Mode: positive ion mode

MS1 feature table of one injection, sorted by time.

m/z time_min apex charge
385.803 18.62 6.1e0 -
241.877 18.64 1.0e1 -
252.856 18.64 5.1e0 -
408.759 18.65 1.6e1 -
149.960 18.65 1.0e1 -
139.970 18.65 3.8e1 -
114.972 18.65 1.6e1 -
163.942 18.65 1.5e1 -
107.955 18.67 2.4e1 -
116.955 18.67 1.1e1 -
217.851 18.67 6.1e0 -
256.884 18.68 7.1e0 -
415.727 18.69 9.2e0 -
242.879 18.70 6.1e0 -
246.858 18.71 2.8e1 -
111.975 18.72 1.2e1 -
276.890 18.73 9.1e0 -
182.975 18.75 2.0e1 -
159.966 18.75 1.5e1 -
146.937 18.76 2.4e1 -
193.913 18.76 2.4e1 -
102.097 18.76 7.1e0 -
163.935 18.77 1.4e1 -
156.966 18.78 8.1e0 -
146.942 18.80 3.4e1 -
112.962 18.80 1.4e1 -
338.818 18.81 1.5e1 -
145.932 18.86 4.1e1 -
142.965 18.86 3.0e1 -
159.966 18.87 1.4e1 -
253.832 18.87 5.1e0 -
193.914 18.90 2.0e1 -
114.970 18.90 1.3e1 -
139.023 18.91 8.1e0 -
143.960 18.93 3.5e1 -
146.936 18.93 2.8e1 -
111.970 18.94 7.8e0 -
128.951 18.95 3.6e1 -
195.909 18.97 1.2e1 -
163.942 18.98 1.8e1 -
235.859 18.98 9.5e0 -
137.966 18.98 6.1e0 -
234.941 18.99 7.1e0 -
145.930 19.00 4.2e1 -
154.967 19.00 5.1e0 -
102.095 19.02 8.1e0 -
139.020 19.02 8.1e0 -
412.734 19.02 5.1e0 -
147.942 19.02 5.1e0 -
100.939 19.03 2.2e1 -
130.970 19.03 4.2e1 -
135.948 19.03 4.2e1 -
114.975 19.04 1.2e1 -
142.966 19.05 1.9e1 -
100.937 19.06 2.2e1 -
154.995 19.06 5.7e0 -
159.961 19.07 1.3e1 -
223.046 19.07 5.1e0 -
163.939 19.08 1.7e1 -
116.952 19.08 8.0e0 -
101.050 19.09 5.1e0 -
147.949 19.12 5.1e0 -
145.938 19.14 4.7e1 -
186.957 19.14 2.5e1 -
143.962 19.15 3.0e1 -
142.961 19.15 1.9e1 -
107.955 19.17 2.2e1 -
258.879 19.17 1.3e1 -
130.967 19.20 3.6e1 -
139.963 19.20 2.0e1 -
263.858 19.20 1.4e1 -
140.956 19.20 6.1e0 -
145.931 19.21 3.6e1 -
297.070 19.22 7.1e0 -
143.959 19.23 3.6e1 -
235.862 19.23 1.0e1 -
140.994 19.23 7.1e0 -
101.941 19.23 4.7e0 -
116.956 19.24 8.1e0 -
145.934 19.25 4.8e1 -
128.958 19.26 3.3e1 -
186.955 19.31 2.5e1 -
119.941 19.31 5.4e0 -
408.764 19.32 7.1e0 -
142.963 19.33 1.5e1 -
149.955 19.33 9.1e0 -
130.970 19.35 3.0e1 -
139.970 19.35 2.0e1 -
297.084 19.35 4.6e0 -
193.916 19.36 1.4e1 -
145.932 19.36 4.2e1 -
116.945 19.36 8.1e0 -
217.855 19.38 5.1e0 -
101.970 19.40 6.1e0 -
129.039 19.41 6.1e0 -
258.871 19.42 1.8e1 -
281.029 19.42 6.8e0 -
